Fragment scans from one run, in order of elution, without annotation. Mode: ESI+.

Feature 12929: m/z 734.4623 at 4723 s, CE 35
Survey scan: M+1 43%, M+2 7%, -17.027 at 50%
[716.5703,9999]
[572.5063,9301]
[677.7029,9057]
[491.4529,8173]
[622.7508,8153]
[590.4464,7919]
[416.3004,6274]
[353.4062,5351]
[690.6663,4655]
[651.1478,3842]
[641.9069,3723]
[322.1696,3542]
[547.3481,3501]
[522.2178,3486]
[357.9624,3474]
[427.3824,3313]
[614.1943,3261]
[396.1751,3027]
[422.2206,3017]
[556.3597,2805]
[323.2056,2790]
[408.1162,2092]

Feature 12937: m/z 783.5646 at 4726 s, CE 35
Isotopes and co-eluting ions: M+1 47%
[622.2067,9999]
[766.2963,5756]
[521.5277,5683]
[522.4332,5131]
[427.8325,4890]
[549.0911,2517]
[527.3631,2497]
[311.2820,2485]
[725.2175,2325]
[651.4420,2116]
[410.1992,1861]
[604.3101,1802]
[257.3039,1800]
[524.5612,1662]
[767.6289,1428]
[645.6174,1363]
[326.2764,1304]
[593.3732,1244]
[602.2798,1182]
[688.5217,1182]
[609.5947,1120]
[278.2177,1056]

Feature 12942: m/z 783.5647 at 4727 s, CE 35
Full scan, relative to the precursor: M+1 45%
[622.1508,9999]
[766.2109,5195]
[503.2939,5126]
[761.2075,3332]
[287.8203,2595]
[504.3879,2488]
[584.3418,2261]
[651.0076,2082]
[604.5980,1904]
[340.2292,1880]
[411.0914,1854]
[683.7344,1775]
[522.6117,1753]
[473.1201,1594]
[520.6509,1442]
[595.6736,1379]
[668.8110,1378]
[395.3889,1288]
[710.2881,1273]
[596.5263,1223]
[433.3081,1176]
[554.3644,1171]

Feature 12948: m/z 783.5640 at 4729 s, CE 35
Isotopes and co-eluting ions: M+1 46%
[622.3766,9999]
[767.2489,3498]
[752.2953,3327]
[509.3757,3274]
[521.2630,2778]
[766.1157,2668]
[412.2968,2607]
[750.3454,1793]
[433.7178,1666]
[593.3858,1593]
[652.6176,1561]
[489.0043,1446]
[345.1561,1420]
[425.9703,1389]
[500.2046,1389]
[703.3455,1357]
[749.6143,1335]
[548.6534,1296]
[656.2147,1277]
[724.4284,1223]
[348.2122,1164]
[558.4589,1112]

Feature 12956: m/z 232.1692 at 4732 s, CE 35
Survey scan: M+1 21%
[111.0133,9999]
[122.0310,2898]
[104.9377,1210]
[93.0641,312]

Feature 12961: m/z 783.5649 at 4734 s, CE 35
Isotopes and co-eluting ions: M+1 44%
[503.3004,9999]
[521.3936,7543]
[651.1706,4680]
[765.3103,3933]
[739.2964,3503]
[559.5663,3476]
[737.1573,2729]
[545.5103,2309]
[603.7597,1952]
[519.1971,1904]
[461.4460,1771]
[329.2433,1703]
[724.3909,1442]
[335.3203,1293]
[621.5950,1196]
[565.0027,1190]
[523.5574,1182]
[706.4695,1158]
[455.4492,1158]
[513.9923,1091]
[476.3135,1061]
[311.1783,965]

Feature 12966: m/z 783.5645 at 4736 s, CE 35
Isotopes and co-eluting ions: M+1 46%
[650.5674,9999]
[503.3106,9652]
[765.5956,8720]
[519.1774,7890]
[651.2542,7851]
[747.3811,5795]
[742.8579,5395]
[319.1557,5048]
[640.3825,4309]
[654.0638,4108]
[553.4311,3474]
[498.9847,2951]
[667.1729,2842]
[523.2403,2759]
[397.2196,2741]
[739.4359,2654]
[455.4747,2636]
[271.1265,2524]
[242.1448,2433]
[620.4104,2346]
[683.1232,2322]
[525.3688,2218]

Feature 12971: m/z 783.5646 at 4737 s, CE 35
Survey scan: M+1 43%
[503.4188,9999]
[651.0317,8603]
[764.9573,8256]
[425.1813,5434]
[377.4440,4599]
[753.3287,4411]
[271.0770,3371]
[317.2158,3188]
[307.0547,3017]
[521.7111,2912]
[603.3751,2905]
[283.2772,2820]
[427.0824,2810]
[751.3825,2627]
[553.4598,2531]
[679.1055,2442]
[329.1664,2369]
[403.1065,2160]
[748.0296,2156]
[502.4892,1972]
[361.0389,1970]
[725.4611,1883]

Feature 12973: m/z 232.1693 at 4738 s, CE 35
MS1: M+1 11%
[110.9011,9999]
[122.0234,3120]
[105.0279,1125]
[93.0238,321]
[68.8899,225]

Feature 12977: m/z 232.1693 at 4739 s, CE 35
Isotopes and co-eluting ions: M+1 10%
[110.9730,9999]
[121.9693,2798]
[105.0243,1123]
[93.0204,302]
[68.9559,249]

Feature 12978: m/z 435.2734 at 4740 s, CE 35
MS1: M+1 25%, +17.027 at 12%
[271.1420,9999]
[417.1957,7011]
[253.1996,5283]
[235.1369,2800]
[217.1719,1344]
[147.0293,1087]
[399.0661,948]
[375.1730,485]
[418.1741,254]
[151.1337,236]
[389.2031,228]
[394.0426,224]
[152.9558,218]

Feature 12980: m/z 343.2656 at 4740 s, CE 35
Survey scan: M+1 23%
[325.2816,9999]
[314.3616,1246]
[307.1658,397]

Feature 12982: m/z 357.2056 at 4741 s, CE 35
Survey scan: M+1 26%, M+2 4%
[339.3021,9999]
[164.9901,1187]
[314.3517,870]
[269.0244,826]
[283.1254,806]
[321.1312,667]
[297.2668,599]
[329.2551,514]
[213.2719,510]
[257.2246,509]
[245.0999,411]
[162.9545,404]
[311.2145,384]
[109.0130,369]
[266.0677,319]
[227.1476,258]
[180.8909,251]
[265.0904,237]
[191.0663,216]
[177.0947,203]

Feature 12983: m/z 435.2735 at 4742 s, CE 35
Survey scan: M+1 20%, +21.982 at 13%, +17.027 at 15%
[271.1404,9999]
[416.9542,6503]
[253.1440,3010]
[235.2049,2423]
[217.1999,763]
[146.9988,649]
[399.1654,619]
[377.4521,402]
[193.1345,384]
[164.9485,285]
[331.0243,257]
[170.9119,220]
[266.9686,219]

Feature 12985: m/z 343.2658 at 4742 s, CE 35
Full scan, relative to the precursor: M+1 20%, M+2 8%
[325.3292,9999]
[307.2698,511]

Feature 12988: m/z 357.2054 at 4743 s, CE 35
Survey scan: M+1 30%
[339.2319,9999]
[338.3693,4736]
[164.9259,1300]
[321.2451,947]
[283.2015,652]
[311.1975,489]
[137.1023,408]
[149.0832,367]
[263.2346,355]
[177.1306,346]
[244.7855,270]
[282.1601,262]
[339.9993,260]
[191.2063,257]
[327.2169,256]
[241.2199,254]
[287.1644,233]
[215.1986,228]
[150.9482,216]
[255.0795,210]
[166.9062,203]

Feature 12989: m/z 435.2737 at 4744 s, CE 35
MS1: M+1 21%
[271.1555,9999]
[417.0731,6074]
[253.1923,4111]
[235.2503,2108]
[217.1355,844]
[146.9106,552]
[416.1688,480]
[399.1145,463]
[165.1145,392]
[377.3215,310]
[161.1190,262]
[398.1343,262]
[138.9130,260]
[356.0514,258]
[306.9936,214]

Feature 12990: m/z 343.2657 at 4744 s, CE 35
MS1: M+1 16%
[325.2687,9999]
[314.3732,1161]
[307.2301,466]

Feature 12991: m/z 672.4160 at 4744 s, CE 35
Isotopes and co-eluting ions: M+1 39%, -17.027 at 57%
[654.3586,9999]
[655.3353,3108]
[567.9323,3071]
[330.9121,2944]
[236.1549,2798]
[636.9599,2785]
[629.3639,2700]
[375.3981,2534]
[265.0347,2514]
[477.8173,2457]
[379.4675,2169]
[309.2661,2090]
[243.1063,1929]
[611.0600,1924]
[623.1926,1821]
[470.3402,1677]
[558.1086,1650]
[428.0681,1593]
[612.7903,1568]
[644.2216,1496]
[442.4642,1301]
[459.2971,1171]

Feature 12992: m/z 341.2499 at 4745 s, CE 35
[323.1946,9999]
[243.1586,3803]
[149.0776,3549]
[191.0892,1202]
[217.1636,862]
[177.0280,779]
[267.1306,392]
[285.0116,391]
[247.2101,348]
[233.0873,338]
[241.1866,304]
[135.0501,294]
[189.1683,255]
[175.0981,248]
[121.0092,235]
[305.1438,224]
[245.1606,214]

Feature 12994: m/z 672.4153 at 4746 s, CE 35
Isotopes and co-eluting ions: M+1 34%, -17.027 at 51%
[653.7440,9999]
[654.9499,9198]
[637.2511,4357]
[587.3036,2780]
[475.2086,2541]
[629.7085,2505]
[563.0457,2462]
[354.3389,2397]
[541.4991,2147]
[435.3710,1835]
[414.5055,1518]
[618.5053,1514]
[386.1259,1509]
[601.4760,1476]
[499.2449,1399]
[634.2436,1382]
[565.8189,1271]
[502.3891,1227]
[635.7851,1196]
[626.6254,1193]
[286.9814,1035]
[331.1484,955]

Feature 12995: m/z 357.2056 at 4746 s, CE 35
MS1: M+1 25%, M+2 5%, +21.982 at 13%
[339.2597,9999]
[165.1388,875]
[325.3618,681]
[321.3557,664]
[217.1155,521]
[215.1523,515]
[315.7283,495]
[297.2422,470]
[283.2527,432]
[148.9690,372]
[257.1291,365]
[329.3419,337]
[177.1992,319]
[245.2154,286]
[326.3130,269]
[229.0520,220]
[274.9278,220]
[255.1843,216]
[150.9570,216]
[219.1333,212]
[340.2725,209]

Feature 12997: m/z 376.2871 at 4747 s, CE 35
[327.3326,9999]
[341.1602,2986]
[240.1154,1339]
[242.1472,1233]
[151.1118,1161]
[345.0182,980]
[335.1759,858]
[359.2170,821]
[295.1223,775]
[245.1210,741]
[121.9718,655]
[331.2927,633]
[142.9636,621]
[206.2365,603]
[145.8669,593]
[216.1265,592]
[172.1041,508]
[171.1929,505]
[232.2787,417]
[281.0359,395]
[330.1458,391]
[331.9863,356]

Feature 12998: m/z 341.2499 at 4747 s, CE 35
[323.2126,9999]
[149.0712,3142]
[243.1389,3008]
[191.1432,1177]
[177.1390,649]
[217.1345,647]
[285.1865,431]
[135.0496,387]
[305.3753,328]
[175.0124,282]
[299.2978,260]
[121.0924,234]
[257.2270,226]
[283.1451,211]
[259.1420,202]

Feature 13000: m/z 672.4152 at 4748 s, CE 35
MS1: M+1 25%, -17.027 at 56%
[331.1270,9999]
[654.7911,7192]
[637.1801,5165]
[655.5490,2946]
[541.2947,2534]
[653.7556,2079]
[391.0863,1892]
[610.4313,1891]
[492.9957,1800]
[475.3953,1705]
[598.5117,1589]
[551.2206,1521]
[464.3378,1431]
[348.4243,1346]
[629.3624,1335]
[529.7073,1289]
[436.4421,1250]
[552.4731,1244]
[578.9121,1221]
[539.1954,1200]
[526.4631,1196]
[329.2700,1162]

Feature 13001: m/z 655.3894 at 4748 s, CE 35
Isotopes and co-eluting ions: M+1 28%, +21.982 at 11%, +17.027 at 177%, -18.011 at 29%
[637.4763,9999]
[609.0881,7538]
[411.2502,5092]
[406.8450,4863]
[596.8983,4555]
[627.6426,4130]
[521.9806,3962]
[491.3229,3715]
[599.7473,3532]
[469.1198,3315]
[467.3175,2761]
[601.7391,2676]
[636.1408,2673]
[439.3651,2522]
[351.2762,2507]
[579.0840,2480]
[482.8499,2342]
[532.0850,2268]
[619.4620,2184]
[353.7702,2023]
[564.1038,1952]
[550.3727,1861]

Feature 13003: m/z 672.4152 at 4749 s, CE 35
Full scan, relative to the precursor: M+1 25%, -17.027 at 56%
[654.9833,9999]
[629.1628,6337]
[541.3456,3532]
[543.3126,3479]
[656.2067,3208]
[620.2206,2759]
[293.1729,2754]
[567.6287,2400]
[331.9948,2394]
[465.3602,1930]
[213.2472,1920]
[638.6646,1854]
[314.8652,1852]
[578.3506,1804]
[367.3513,1673]
[366.0679,1621]
[267.1418,1618]
[525.2885,1617]
[627.4906,1604]
[400.1359,1557]
[585.3851,1452]
[618.2552,1442]

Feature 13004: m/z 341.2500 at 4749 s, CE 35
[323.2523,9999]
[243.2176,2325]
[149.0336,2234]
[191.1485,959]
[247.3026,575]
[177.1435,474]
[217.1206,473]
[285.0964,404]
[135.1130,334]
[121.0874,318]
[151.0999,245]
[174.9895,243]
[205.2564,232]
[313.3358,213]
[299.2315,211]
[305.2751,208]

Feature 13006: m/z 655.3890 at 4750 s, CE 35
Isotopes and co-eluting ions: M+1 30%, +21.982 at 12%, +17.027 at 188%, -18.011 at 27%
[637.5201,9999]
[636.5059,5844]
[466.8746,5561]
[491.5627,4753]
[540.7368,4201]
[507.2251,3706]
[611.5842,3081]
[399.2756,2856]
[486.7785,2688]
[463.0872,2580]
[273.0673,2219]
[619.7023,2218]
[556.6652,2210]
[438.5081,1903]
[263.2753,1902]
[609.3082,1898]
[525.4100,1780]
[564.4979,1766]
[539.1188,1743]
[567.8177,1675]
[409.7480,1506]
[512.9225,1427]

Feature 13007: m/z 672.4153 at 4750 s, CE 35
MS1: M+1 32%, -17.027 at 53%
[655.6474,9999]
[293.0550,7612]
[468.8114,7470]
[491.1617,7123]
[629.2493,7040]
[287.1204,6533]
[402.7871,5151]
[539.2496,5039]
[627.3665,4853]
[656.6241,4204]
[613.1816,4108]
[507.0401,4040]
[540.5963,3479]
[527.3056,2946]
[233.2511,2624]
[249.0550,2361]
[630.0749,2120]
[327.0260,2106]
[441.0298,1897]
[433.0973,1792]
[382.2769,1791]
[269.0525,1577]

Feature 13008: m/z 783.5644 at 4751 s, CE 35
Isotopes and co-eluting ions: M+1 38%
[503.3770,9999]
[651.9633,9857]
[766.3754,9062]
[622.1286,5639]
[587.4128,5463]
[678.8813,4814]
[748.3201,4743]
[739.0838,4550]
[412.4734,4548]
[741.3557,4150]
[389.2782,4148]
[424.4388,3757]
[449.4407,3481]
[349.9239,2986]
[712.7282,2944]
[620.4913,2409]
[617.4140,2141]
[507.5611,2140]
[724.7068,2140]
[247.1132,2138]
[768.7541,2042]
[756.6306,2003]

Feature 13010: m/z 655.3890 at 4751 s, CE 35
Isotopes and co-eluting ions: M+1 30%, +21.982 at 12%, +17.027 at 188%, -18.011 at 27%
[639.2209,9999]
[637.7469,8241]
[410.2192,7792]
[638.5949,7655]
[598.2810,6938]
[542.3749,3891]
[311.7571,3764]
[225.2646,3698]
[610.3854,3657]
[422.7518,3537]
[432.1238,2951]
[625.3514,2622]
[596.4797,2479]
[397.4471,2363]
[305.2208,2358]
[493.3585,2125]
[343.0854,2005]
[491.2168,1886]
[630.2454,1665]
[522.4177,1568]
[611.9951,1548]
[405.2006,1534]

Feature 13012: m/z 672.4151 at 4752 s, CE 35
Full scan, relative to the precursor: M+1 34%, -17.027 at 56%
[655.2153,9999]
[587.1010,7738]
[213.2080,7577]
[627.4905,5912]
[544.6752,5683]
[643.2187,5527]
[629.0999,5512]
[255.0583,4875]
[511.5975,4377]
[351.0898,4245]
[487.7870,4233]
[613.3578,3984]
[522.3018,3852]
[540.9948,3715]
[467.3987,3327]
[224.7726,3215]
[309.9827,2978]
[355.2620,2976]
[455.2661,2829]
[293.2645,2807]
[380.0228,2702]
[412.0973,2583]

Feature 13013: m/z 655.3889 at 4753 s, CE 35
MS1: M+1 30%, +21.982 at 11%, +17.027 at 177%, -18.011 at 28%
[462.4626,9999]
[579.3971,9223]
[638.5320,8793]
[610.1111,7890]
[335.1108,6796]
[493.4056,6762]
[211.0189,3698]
[633.9522,3674]
[587.8001,3225]
[471.9155,2942]
[566.4216,2851]
[228.0156,2529]
[273.2859,1905]
[325.0539,1756]
[496.3724,1611]
[523.3900,1611]
[639.3767,1609]
[308.2132,1608]
[382.1669,1025]

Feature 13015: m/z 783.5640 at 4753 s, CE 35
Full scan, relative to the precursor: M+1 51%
[766.4030,9999]
[587.2579,5917]
[748.1087,3286]
[504.4279,3091]
[503.5920,2964]
[752.6607,2898]
[522.1869,2717]
[515.0787,2030]
[376.4474,1933]
[663.5401,1847]
[650.6496,1787]
[346.2041,1767]
[621.9821,1686]
[521.2097,1684]
[476.4636,1682]
[467.2756,1608]
[711.3848,1382]
[769.9727,1374]
[667.0535,1373]
[708.5590,1284]
[614.2641,1225]
[380.8156,1217]

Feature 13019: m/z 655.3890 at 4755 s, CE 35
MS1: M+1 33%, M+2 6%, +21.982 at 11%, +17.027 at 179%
[607.2234,9999]
[314.3660,9452]
[401.4442,8500]
[638.6046,8002]
[624.4216,7978]
[355.2297,6176]
[597.4731,5712]
[491.4330,5600]
[594.2857,5336]
[333.9385,4853]
[235.1678,4614]
[343.0139,4409]
[218.7686,3894]
[508.1104,3891]
[575.7260,3874]
[338.1203,3872]
[512.0966,3654]
[593.3542,3645]
[507.3464,3640]
[509.6548,3637]
[213.1605,3462]
[331.2501,3393]

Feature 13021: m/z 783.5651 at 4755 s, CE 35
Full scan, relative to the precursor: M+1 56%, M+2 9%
[725.5870,9999]
[748.3265,9115]
[535.9716,8129]
[740.3759,7431]
[726.5239,7094]
[746.2875,7089]
[587.4577,7055]
[652.4484,6547]
[522.0601,5707]
[548.9943,5537]
[622.4426,5522]
[605.7532,5385]
[610.7656,5361]
[749.1194,5346]
[615.6321,4143]
[341.2607,4033]
[712.9965,3686]
[229.1759,3632]
[724.6069,3632]
[468.4030,3630]
[731.5693,3535]
[655.3801,3449]

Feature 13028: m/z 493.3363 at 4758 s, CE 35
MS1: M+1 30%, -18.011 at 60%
[433.3636,9999]
[475.3653,7660]
[457.2145,7554]
[419.3602,7158]
[476.6966,4329]
[341.1608,4217]
[434.1342,3564]
[237.1532,3473]
[301.1868,3337]
[255.0308,3216]
[463.4117,3098]
[344.8716,2991]
[407.3932,2895]
[213.0010,2754]
[239.8925,2726]
[270.1888,2619]
[435.3656,2594]
[243.1273,2476]
[304.3777,2473]
[450.7367,2398]
[375.2267,2354]
[361.3039,2125]

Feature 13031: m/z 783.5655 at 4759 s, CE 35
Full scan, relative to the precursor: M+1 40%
[765.3510,9999]
[651.0262,6996]
[503.4809,4963]
[521.3902,4191]
[271.0510,3706]
[516.2462,3020]
[621.5129,2942]
[553.4252,2890]
[598.1028,2849]
[447.3826,2461]
[293.1050,2044]
[693.3325,1993]
[379.1904,1755]
[455.4553,1623]
[464.9557,1620]
[737.5294,1504]
[504.3268,1455]
[702.7668,1382]
[669.3744,1322]
[505.0266,1260]
[381.2663,1201]
[627.2426,1094]

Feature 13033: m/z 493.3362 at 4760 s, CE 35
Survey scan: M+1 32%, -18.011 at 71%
[475.4357,9999]
[449.3623,4104]
[269.1976,3911]
[391.2996,3632]
[476.7622,2915]
[307.1190,2295]
[423.4201,1929]
[337.0759,1828]
[412.4990,1820]
[461.4893,1723]
[349.2585,1634]
[348.3477,1629]
[435.2927,1625]
[374.7901,1623]
[453.2062,1529]
[419.3262,1437]
[279.1174,1434]
[313.8108,1376]
[434.4400,1351]
[474.4344,1346]
[298.7588,1272]
[403.7673,1164]

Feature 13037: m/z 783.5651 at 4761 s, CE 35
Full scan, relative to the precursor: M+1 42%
[503.5248,9999]
[620.2342,6498]
[651.2126,2680]
[747.2864,2531]
[678.4078,2190]
[295.3153,2030]
[519.2689,1983]
[765.3702,1866]
[520.7479,1852]
[340.6737,1838]
[612.6247,1836]
[567.4832,1778]
[583.2775,1770]
[593.1780,1767]
[633.0074,1721]
[697.2936,1577]
[739.5151,1560]
[621.5915,1485]
[272.3052,1483]
[513.2825,1449]
[511.8293,1442]
[462.7659,1417]

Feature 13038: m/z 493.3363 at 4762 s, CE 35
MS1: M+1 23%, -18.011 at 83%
[475.5809,9999]
[435.4847,4040]
[449.2560,3637]
[295.8244,2651]
[437.3460,2490]
[447.2975,2081]
[433.0942,1916]
[398.2301,1700]
[439.5150,1565]
[433.7418,1500]
[268.2087,1308]
[305.3520,1300]
[306.9939,1254]
[391.4377,1200]
[329.2687,1001]
[314.1819,989]
[347.3116,947]
[386.9331,945]
[203.0264,936]
[303.3044,883]
[377.2783,831]
[411.1296,830]

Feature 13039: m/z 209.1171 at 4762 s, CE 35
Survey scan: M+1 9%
[194.0546,9999]
[168.0098,3733]
[180.9896,1174]
[176.9950,882]
[178.1113,206]

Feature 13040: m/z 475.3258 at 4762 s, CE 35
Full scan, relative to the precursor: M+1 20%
[313.3150,9999]
[271.1487,5126]
[457.3536,2090]
[439.2829,530]
[385.1627,493]
[355.2499,367]
[201.0332,324]
[239.2050,310]
[183.0753,245]
[429.3491,210]

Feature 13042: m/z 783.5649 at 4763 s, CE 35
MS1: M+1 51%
[521.3752,9999]
[692.3632,7187]
[650.9943,5434]
[503.3911,4980]
[723.7637,3940]
[599.3912,3767]
[765.4632,3359]
[760.6403,3130]
[271.0376,3125]
[739.7047,2881]
[597.6749,2571]
[653.5434,2162]
[766.2151,1843]
[585.1746,1766]
[391.1245,1764]
[341.2559,1691]
[455.2805,1609]
[749.4946,1526]
[747.1102,1443]
[693.0741,1365]
[441.1391,1216]
[389.0391,1202]

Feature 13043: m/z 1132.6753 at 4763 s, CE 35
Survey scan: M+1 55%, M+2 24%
[952.3027,9999]
[1075.6893,6098]
[958.2026,5727]

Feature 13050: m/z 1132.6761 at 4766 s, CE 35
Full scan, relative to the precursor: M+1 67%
[956.5442,9999]
[1115.0291,6469]
[796.3358,4133]
[791.6611,4121]
[1096.5454,3718]
[1076.2218,3527]
[1088.5455,3134]
[866.4968,2944]
[1114.2815,2157]
[874.5582,1977]

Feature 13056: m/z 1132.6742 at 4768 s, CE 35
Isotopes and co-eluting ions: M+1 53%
[407.4697,9999]
[1114.7308,6689]
[1077.3837,5776]
[1070.3352,5756]
[1100.8553,4575]

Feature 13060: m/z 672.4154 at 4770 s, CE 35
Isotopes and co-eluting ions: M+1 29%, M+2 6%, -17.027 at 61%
[654.4449,9999]
[331.2250,4782]
[441.4765,4216]
[492.1400,3794]
[636.4709,3637]
[637.2782,3225]
[313.3483,2605]
[594.1733,2020]
[583.4766,1935]
[653.2430,1858]
[587.0786,1671]
[369.0311,1301]
[574.5118,1130]
[262.9893,1069]
[569.3984,1037]
[352.7519,1025]
[475.4154,984]
[406.2205,899]
[611.2288,880]
[655.1947,861]
[444.1969,839]
[421.3237,744]

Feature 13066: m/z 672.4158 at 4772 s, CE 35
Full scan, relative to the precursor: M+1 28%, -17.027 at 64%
[653.9698,9999]
[654.8439,6845]
[330.9279,4519]
[612.3957,4458]
[637.1976,4355]
[585.9205,4255]
[356.2379,4050]
[636.3814,3652]
[496.8857,3576]
[293.2608,3330]
[483.3545,3254]
[614.1845,2307]
[207.1375,2185]
[328.9895,1997]
[498.3123,1776]
[520.4721,1748]
[364.9663,1669]
[639.7885,1669]
[283.1618,1610]
[475.4871,1590]
[504.5728,1590]
[538.4525,1589]

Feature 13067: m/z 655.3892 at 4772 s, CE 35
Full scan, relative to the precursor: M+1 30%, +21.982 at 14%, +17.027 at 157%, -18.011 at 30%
[636.5577,9999]
[637.7180,5019]
[323.2698,4304]
[441.3600,2754]
[313.3038,2641]
[525.3608,2507]
[597.3754,2173]
[347.2765,2125]
[254.9251,1836]
[502.8834,1664]
[611.8950,1603]
[311.2773,1537]
[325.2495,1503]
[397.3590,1490]
[575.7429,1461]
[305.2036,1411]
[446.1995,1410]
[608.8152,1409]
[442.8914,1297]
[381.4649,1282]
[553.5160,1226]
[593.1954,1222]

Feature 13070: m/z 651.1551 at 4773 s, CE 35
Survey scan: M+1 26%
[271.1584,9999]
[519.0263,5693]
[433.1352,651]
[564.9972,366]
[475.1470,296]
[403.2053,210]

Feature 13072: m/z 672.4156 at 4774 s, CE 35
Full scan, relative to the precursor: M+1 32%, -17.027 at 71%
[475.4139,9999]
[313.2163,9779]
[331.2575,8808]
[654.4099,6259]
[637.2499,4516]
[662.8445,4150]
[625.5217,3991]
[640.4470,3989]
[655.1561,3967]
[628.4145,3952]
[521.0396,3564]
[612.5266,3239]
[652.9487,3134]
[611.1962,3130]
[421.1948,2927]
[623.4711,2805]
[481.9564,2378]
[268.0941,2176]
[267.2860,2158]
[412.2166,1938]
[471.8958,1914]
[626.5196,1838]

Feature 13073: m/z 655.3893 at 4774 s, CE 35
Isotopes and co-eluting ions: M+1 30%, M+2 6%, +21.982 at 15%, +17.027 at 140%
[636.7072,9999]
[637.5985,5102]
[595.4736,3991]
[553.1696,2416]
[573.9111,2356]
[291.1400,2304]
[247.0749,1952]
[640.4448,1885]
[473.3819,1836]
[469.4890,1749]
[527.4722,1622]
[407.4572,1621]
[638.3569,1612]
[321.2504,1594]
[497.2093,1572]
[610.2231,1518]
[436.2589,1482]
[511.4517,1413]
[309.1080,1412]
[307.1047,1327]
[391.6850,1316]
[337.2308,1257]

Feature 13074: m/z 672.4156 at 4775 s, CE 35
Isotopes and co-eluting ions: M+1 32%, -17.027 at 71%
[629.3134,9999]
[655.5491,4045]
[387.3425,3132]
[252.9355,2210]
[311.2775,2199]
[656.4077,2189]
[630.3226,2079]
[587.3012,2005]
[638.5617,1871]
[479.4576,1795]
[510.9889,1620]
[613.0829,1398]
[583.3430,1351]
[268.2320,1213]
[446.4100,1147]
[445.3332,1133]
[441.2931,1065]
[654.7846,1065]
[613.7524,1018]
[525.4890,1001]
[509.3569,1000]
[383.2473,999]

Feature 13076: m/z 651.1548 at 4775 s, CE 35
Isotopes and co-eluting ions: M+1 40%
[271.0203,9999]
[519.1049,5810]
[565.2510,518]
[432.9796,429]
[403.0762,280]
[632.4520,228]

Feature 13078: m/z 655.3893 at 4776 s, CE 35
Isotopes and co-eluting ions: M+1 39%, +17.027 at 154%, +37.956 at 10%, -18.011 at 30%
[637.5339,9999]
[636.6646,6938]
[609.2703,6127]
[611.1802,4733]
[331.4016,4008]
[395.2908,3562]
[600.7564,3308]
[397.2063,3305]
[321.0533,3303]
[399.4611,3042]
[482.9637,2868]
[493.5073,2822]
[555.2836,2780]
[541.5206,2524]
[553.2900,2519]
[597.6208,2265]
[490.9144,2264]
[523.1628,2264]
[485.4676,2176]
[408.4557,1914]
[298.3223,1841]
[389.3969,1830]

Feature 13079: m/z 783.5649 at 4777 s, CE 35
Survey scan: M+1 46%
[614.5336,9999]
[766.3115,9672]
[658.1893,9340]
[587.6340,9320]
[522.4826,7963]
[731.3869,7865]
[504.2537,7533]
[767.4926,7153]
[615.4936,7099]
[294.9959,6288]
[420.3752,5947]
[314.0868,3772]
[724.6050,3735]
[696.5417,3569]
[722.6185,3408]
[559.5131,3405]
[680.6965,3237]
[723.4655,3232]
[371.3665,3061]
[740.5765,2929]
[684.5053,2898]
[475.9463,2895]

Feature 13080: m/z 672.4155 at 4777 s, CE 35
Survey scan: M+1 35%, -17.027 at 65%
[655.2269,9999]
[581.5422,7812]
[293.2091,5732]
[427.1818,5122]
[607.3596,4465]
[541.0225,4445]
[522.0933,3867]
[557.1646,3623]
[483.4173,2578]
[502.3393,2575]
[451.7953,2295]
[351.1298,2223]
[613.4190,2223]
[492.4967,2069]
[630.5981,2019]
[585.3803,1919]
[599.2630,1919]
[641.8011,1841]
[323.1349,1837]
[638.5065,1795]
[575.4762,1688]
[403.3241,1565]

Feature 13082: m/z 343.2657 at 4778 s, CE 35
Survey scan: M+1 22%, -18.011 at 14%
[325.2071,9999]
[314.3388,624]
[307.2054,306]
[315.3624,239]

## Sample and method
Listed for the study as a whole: Petroselinum crispum, blank sample
Mass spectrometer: LTQ-FT (Thermo Fisher Scientific)
This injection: tissue: shoot; organism: Petroselinum crispum; cultivar: Paramount
Title: LC-MS analysis of parsley
